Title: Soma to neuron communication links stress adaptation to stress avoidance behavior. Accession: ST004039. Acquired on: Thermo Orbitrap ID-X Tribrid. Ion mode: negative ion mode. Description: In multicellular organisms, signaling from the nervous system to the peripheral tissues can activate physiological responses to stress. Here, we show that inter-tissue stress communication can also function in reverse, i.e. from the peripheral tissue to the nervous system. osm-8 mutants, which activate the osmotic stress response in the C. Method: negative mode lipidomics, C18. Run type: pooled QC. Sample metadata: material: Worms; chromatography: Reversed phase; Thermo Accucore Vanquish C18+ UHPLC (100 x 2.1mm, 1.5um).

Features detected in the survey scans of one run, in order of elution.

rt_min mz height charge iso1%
17.23 752.549 1.9e5 - -
17.23 762.592 1.8e5 - -
17.23 780.565 1.6e5 - -
17.23 1282.139 1.6e5 - -
17.23 740.604 1.5e5 - -
17.23 862.654 1.4e5 - -
17.23 696.577 1.3e5 - -
17.23 810.646 1.2e5 - -
17.23 838.676 1.1e5 - -
17.23 416.022 1.1e5 - -
17.23 854.671 7.9e4 - -
17.23 309.280 5.1e4 - -
17.26 698.593 3.4e5 1 44
17.26 805.616 3.4e5 1 43
17.26 772.536 3.3e5 - -
17.26 313.078 3.2e5 - -
17.26 717.567 3.0e5 - -
17.26 878.817 2.0e5 1 56
17.26 827.533 7.9e4 - -
17.26 529.301 4.9e4 - -
17.28 730.547 1.3e5 - -
17.28 877.700 1.0e5 - -
17.28 846.658 7.0e4 - -
17.31 904.708 2.9e5 - -
17.31 941.693 2.4e5 - -
17.31 822.600 1.8e5 - -
17.31 397.223 5.3e4 - -
17.33 814.586 3.6e5 1 60
17.33 690.580 3.2e5 1 53
17.33 776.640 1.9e5 - -
17.33 533.260 6.7e4 - -
17.33 353.269 5.2e4 - -
17.33 353.160 5.0e4 - -
17.36 768.591 3.4e5 1 44
17.36 708.614 2.6e5 1 45
17.36 741.626 1.2e5 - -
17.36 892.715 9.5e4 - -
17.36 333.192 9.4e4 - -
17.36 327.218 7.7e4 - -
17.36 363.166 7.5e4 - -
17.36 369.192 7.1e4 - -
17.36 429.249 7.1e4 - -
17.36 427.197 6.9e4 - -
17.36 744.635 6.5e4 - -
17.36 1036.688 6.4e4 - -
17.36 369.264 6.2e4 - -
17.36 371.244 6.1e4 - -
17.36 343.249 5.2e4 - -
17.36 399.275 5.1e4 - -
17.36 272.122 5.0e4 - -
17.36 397.332 5.0e4 - -
17.36 355.139 4.9e4 - -
17.36 385.314 4.8e4 - -
17.36 563.271 4.7e4 - -
17.36 473.202 4.6e4 - -
17.36 455.228 4.5e4 - -
17.36 435.260 4.5e4 - -
17.38 680.583 2.8e5 1 46
17.38 934.698 2.4e5 1 65
17.38 1000.736 1.3e5 - -
17.38 457.244 9.2e4 - -
17.38 487.255 8.0e4 - -
17.38 355.285 7.9e4 - -
17.38 371.280 6.7e4 - -
17.38 575.307 6.6e4 - -
17.38 289.166 6.2e4 - -
17.38 855.592 5.9e4 - -
17.38 403.270 5.9e4 - -
17.38 491.286 5.8e4 - -
17.38 349.186 5.3e4 - -
17.38 403.161 5.3e4 - -
17.38 521.260 5.2e4 - -
17.38 415.270 5.0e4 - -
17.38 427.233 4.9e4 - -
17.38 385.150 4.7e4 - -
17.41 826.594 3.1e5 1 51
17.41 824.578 1.7e5 - -
17.41 305.160 1.1e5 - -
17.41 255.160 7.7e4 - -
17.41 355.212 5.9e4 - -
17.41 353.196 5.8e4 - -
17.41 432.953 5.7e4 - -
17.41 447.260 5.5e4 - -
17.41 501.234 5.1e4 - -
17.41 559.312 5.0e4 - -
17.41 429.176 4.9e4 - -
17.41 485.239 4.9e4 - -
17.41 289.093 4.3e4 - -
17.43 301.202 6.2e4 - -
17.43 545.260 5.0e4 - -
17.43 519.317 4.8e4 - -
17.46 971.703 2.0e5 1 53
17.46 345.228 8.2e4 - -
17.46 291.145 8.2e4 - -
17.46 738.632 6.5e4 - -
17.46 256.200 5.5e4 - -
17.46 418.216 4.8e4 - -
17.46 447.187 4.3e4 - -
17.48 668.555 1.9e5 - -
17.48 880.604 1.7e5 - -
17.48 641.536 7.0e4 - -
17.48 325.238 6.2e4 - -
17.48 413.327 6.1e4 - -
17.48 309.280 4.8e4 - -
17.48 487.218 4.7e4 - -
17.48 341.124 4.5e4 - -
17.51 760.585 3.0e5 1 45
17.51 757.622 2.8e5 - -
17.51 844.687 2.6e5 - -
17.51 986.711 1.4e5 - -
17.51 682.526 7.1e4 - -
17.51 655.507 4.6e4 - -
17.51 390.185 4.4e4 - -
17.54 369.997 4.8e4 - -
17.56 730.574 2.4e5 - -
17.56 730.547 1.8e5 - -
17.56 703.528 8.0e4 - -
17.56 271.082 6.0e4 - -
17.56 295.228 5.6e4 - -
17.56 325.129 4.4e4 - -
17.59 796.576 3.1e5 - -
17.59 778.617 1.4e5 - -
17.59 759.633 8.8e4 - -
17.59 908.596 8.6e4 1 77
17.59 1003.729 8.5e4 - -
17.59 449.239 8.1e4 - -
17.59 355.176 7.9e4 - -
17.59 807.586 7.5e4 - -
17.59 787.376 7.4e4 - -
17.61 787.632 1.2e5 - -
17.61 829.568 5.8e4 - -
17.61 401.254 5.5e4 - -
17.64 841.640 3.2e5 - -
17.64 888.669 2.3e5 - -
17.64 705.567 1.8e5 1 57
17.64 754.565 1.6e5 - -
17.66 657.579 3.2e5 1 45
17.66 828.601 2.4e5 - -
17.66 782.609 1.1e5 - -
17.66 848.616 8.2e4 - -
17.66 529.302 4.3e4 - -
17.69 769.619 3.3e5 - -
17.69 873.706 2.9e5 - -
17.69 856.687 2.2e5 1 50
17.69 687.557 1.8e5 - -
17.69 869.607 1.4e5 - -
17.69 722.630 1.2e5 - -
17.69 803.580 1.0e5 - -
17.71 624.593 2.4e5 1 45
17.71 838.593 2.2e5 1 53
17.71 687.588 2.2e5 - -
17.71 889.672 2.2e5 1 43
17.71 826.676 1.8e5 - -
17.71 660.570 7.7e4 - -
17.74 824.617 3.4e5 1 60
17.74 737.629 2.4e5 1 54
17.76 861.706 2.6e5 1 47
17.76 752.641 2.3e5 1 59
17.76 890.853 1.8e5 - -
17.76 724.609 1.3e5 1 71
17.76 740.640 9.8e4 - -
17.76 757.546 9.1e4 - -
17.76 694.599 8.1e4 1 61
17.76 505.229 5.7e4 - -
17.76 254.220 5.6e4 - -
17.76 531.244 5.2e4 - -
17.79 682.599 3.3e5 1 48
17.79 313.078 2.9e5 - -
17.79 782.651 2.7e5 1 70
17.79 766.656 2.2e5 1 39
17.79 649.589 1.8e5 - -
17.79 297.047 1.8e5 - -
17.79 920.864 1.5e5 1 80
17.79 712.609 1.3e5 - -
17.79 764.571 9.1e4 - -
17.79 770.651 9.0e4 - -
17.79 726.625 9.0e4 - -
17.79 892.832 7.5e4 - -
17.79 519.244 6.7e4 - -
17.79 766.618 6.3e4 - -
17.79 332.143 5.6e4 - -
17.79 383.171 5.0e4 - -
17.81 918.724 2.0e5 - -
17.81 786.553 1.7e5 1 50
17.81 696.541 9.6e4 - -
17.81 395.192 7.8e4 - -
17.81 457.208 6.7e4 - -
17.81 487.291 4.9e4 - -
17.81 369.997 4.6e4 - -
17.81 421.244 4.6e4 - -
17.84 755.640 1.5e5 - -
17.84 289.093 4.3e4 - -
17.86 814.677 2.9e5 1 60
17.86 744.635 1.6e5 - -
17.86 714.625 1.4e5 - -
17.86 755.583 6.7e4 - -
17.86 814.622 5.1e4 - -
17.89 968.700 2.8e5 1 80
17.89 935.742 1.7e5 - -
17.89 906.733 1.3e5 - -
17.89 758.651 7.5e4 - -
17.89 521.260 5.1e4 - -
17.89 403.161 5.0e4 - -
17.89 413.290 4.6e4 - -
17.89 697.545 4.5e4 - -
17.89 955.709 4.4e4 - -
17.92 667.551 2.2e5 - -
17.92 868.604 2.2e5 - -
17.92 889.672 2.2e5 1 55
17.92 862.653 1.6e5 1 42
17.92 620.562 1.5e5 - -
17.92 840.609 1.0e5 - -
17.92 722.630 8.2e4 - -
17.92 385.150 4.9e4 - -
17.92 299.259 4.8e4 - -
17.94 687.556 2.0e5 1 53
17.94 732.592 5.6e4 - -
17.97 812.617 2.1e5 1 56
17.97 985.719 2.1e5 1 55
17.97 902.685 1.5e5 1 50
17.97 906.692 6.6e4 - -
17.97 314.010 4.4e4 - -
17.99 437.436 2.1e5 - -
17.99 719.583 1.0e5 - -
17.99 579.572 9.9e4 - -
17.99 277.129 7.2e4 - -
17.99 393.213 4.7e4 - -
17.99 454.193 4.6e4 - -
17.99 1067.723 4.4e4 - -
18.02 858.702 2.0e5 1 54
18.02 1000.727 1.2e5 - -
18.02 774.601 1.0e5 1 57
18.02 261.134 5.8e4 - -
18.04 743.583 1.3e5 - -
18.04 451.452 4.4e4 - -
18.07 935.742 1.6e5 1 57
18.07 473.275 7.0e4 - -
18.09 707.582 1.7e5 1 45
18.09 341.124 4.7e4 - -
18.12 978.751 9.8e4 1 67
18.12 463.328 7.9e4 - -
18.12 387.026 7.7e4 - -
18.12 271.082 5.5e4 - -
18.12 355.139 5.5e4 - -
18.12 271.940 4.5e4 - -
18.12 565.286 4.4e4 - -
18.14 329.197 7.4e4 - -
18.14 419.265 6.5e4 - -
18.14 447.260 5.9e4 - -
18.14 529.265 4.7e4 - -
18.14 316.148 4.5e4 - -
18.17 608.597 3.3e5 - -
18.17 730.635 2.2e5 - -
18.17 654.604 1.3e5 - -
18.17 413.218 8.3e4 - -
18.17 602.552 7.9e4 - -
18.17 274.138 6.3e4 - -
18.17 531.317 5.9e4 - -
18.17 325.275 5.5e4 - -
18.19 644.575 3.1e5 1 38
18.19 736.646 3.0e5 1 61
18.19 882.619 2.2e5 - -
18.19 833.648 2.0e5 - -
18.19 385.223 7.2e4 - -
18.19 290.969 6.9e4 - -
18.22 637.535 2.3e5 - -
18.22 770.605 1.7e5 1 62
18.22 329.233 9.2e4 - -
18.22 299.006 8.7e4 - -
18.22 317.977 6.4e4 - -
18.25 361.150 9.6e4 - -
18.25 952.736 9.4e4 - -
18.25 465.234 8.4e4 - -
18.25 505.229 5.9e4 - -
18.25 383.207 5.7e4 - -
18.25 411.311 4.7e4 - -
18.27 906.848 3.8e5 1 58
18.27 710.663 3.2e5 - -
18.27 463.254 8.4e4 - -
18.27 481.229 6.7e4 - -
18.27 295.228 6.1e4 - -
18.27 299.201 5.6e4 - -
18.27 325.311 5.5e4 - -
18.27 375.238 5.2e4 - -
18.27 341.269 5.0e4 - -
18.30 726.624 3.6e5 1 44
18.30 620.595 3.1e5 1 50
18.30 800.568 3.1e5 - -
18.30 742.620 1.7e5 - -
18.30 739.621 1.7e5 - -
18.30 874.635 1.5e5 - -
18.30 693.614 1.5e5 - -
18.30 738.625 1.4e5 - -
18.30 740.639 1.3e5 - -
18.30 780.672 9.1e4 - -
18.30 535.312 8.9e4 - -
18.30 549.291 7.7e4 - -
18.30 355.285 6.6e4 - -
18.30 346.158 6.5e4 - -
18.30 305.248 5.2e4 - -
18.30 434.211 4.7e4 - -
18.32 780.581 2.0e5 - -
18.32 808.596 1.3e5 - -
18.32 838.676 1.0e5 - -
18.32 656.575 9.4e4 - -
18.32 461.275 8.8e4 - -
18.32 403.270 4.5e4 - -
18.32 501.234 4.3e4 - -
18.32 452.177 4.3e4 - -
18.35 413.181 7.5e4 - -
18.37 824.660 3.4e5 1 51
18.37 887.721 2.7e5 1 62
18.37 804.671 2.2e5 - -
18.37 840.691 2.1e5 1 62
18.37 451.452 1.7e5 - -
18.37 319.140 7.7e4 - -
18.37 256.200 5.9e4 - -
18.37 547.312 5.2e4 - -
18.37 418.216 4.3e4 - -
18.40 689.572 2.8e5 - -
18.40 708.614 1.6e5 - -
18.40 311.223 7.9e4 - -
18.42 826.632 1.7e5 1 55
18.45 932.740 3.0e5 - -
18.45 1016.768 8.2e4 1 58
18.45 1014.747 5.9e4 - -
18.48 966.752 1.4e5 1 72
18.48 281.139 5.6e4 - -
18.50 397.186 4.9e4 - -
18.53 771.478 3.1e5 2 85
18.53 758.603 9.1e4 - -
18.53 301.202 7.9e4 - -
18.53 758.470 6.7e4 2 100
18.53 401.254 5.9e4 - -
18.53 399.166 5.1e4 - -
18.53 272.122 5.0e4 - -
18.55 876.647 2.4e5 - -
18.55 949.758 9.7e4 1 60
18.55 517.265 8.3e4 - -
18.55 623.573 7.2e4 - -
18.55 531.281 7.0e4 - -
18.55 325.238 6.5e4 - -
18.55 457.280 5.8e4 - -
18.55 471.223 5.6e4 - -
18.55 325.202 5.1e4 - -
18.55 427.306 5.0e4 - -
18.55 334.159 4.9e4 - -
18.55 419.265 4.7e4 - -
18.55 413.254 4.7e4 - -
18.55 325.129 4.6e4 - -
18.55 475.291 4.6e4 - -
18.55 397.223 4.4e4 - -
18.55 301.093 4.4e4 - -
18.58 786.661 3.9e5 - -
18.58 697.609 3.0e5 - -
18.58 311.150 6.6e4 - -
18.58 313.202 6.6e4 - -
18.58 383.244 5.7e4 - -
18.58 289.166 5.7e4 - -
18.58 390.185 5.0e4 - -
18.58 347.207 4.8e4 - -
18.58 300.153 4.7e4 - -
18.58 487.218 4.6e4 - -
18.58 289.034 4.5e4 - -
18.58 397.332 4.3e4 - -
18.60 992.767 7.2e4 1 57
18.60 677.572 5.7e4 - -
18.60 519.245 4.9e4 - -
18.60 295.119 4.5e4 - -
18.60 355.139 4.4e4 - -
18.63 797.652 2.7e5 - -
18.65 685.610 3.7e5 - -
18.65 313.078 3.7e5 - -
18.65 980.768 2.0e5 1 64
18.65 782.597 1.7e5 1 59
18.65 297.047 1.4e5 - -
18.68 954.752 1.5e5 1 63
18.68 901.737 1.1e5 1 63
18.70 652.624 2.9e5 1 40
18.70 387.026 7.3e4 - -
18.70 371.244 5.7e4 - -
18.73 778.617 3.4e5 1 42
18.73 740.640 8.7e4 - -
18.73 1493.948 7.3e4 1 80
18.73 811.685 6.4e4 - -
18.73 768.672 5.5e4 - -
18.73 533.260 5.1e4 - -
18.73 447.260 4.7e4 - -
18.75 756.650 3.6e5 - -
18.75 776.638 2.4e5 - -
18.75 748.606 2.4e5 - -
18.75 680.619 2.2e5 1 53
18.75 814.583 1.4e5 - -
18.75 517.302 6.3e4 - -
18.75 889.737 5.3e4 1 86
18.75 515.286 4.9e4 - -
18.75 349.186 4.9e4 - -
18.75 261.171 4.8e4 - -
18.75 254.220 4.7e4 - -
18.78 814.632 3.4e5 1 58
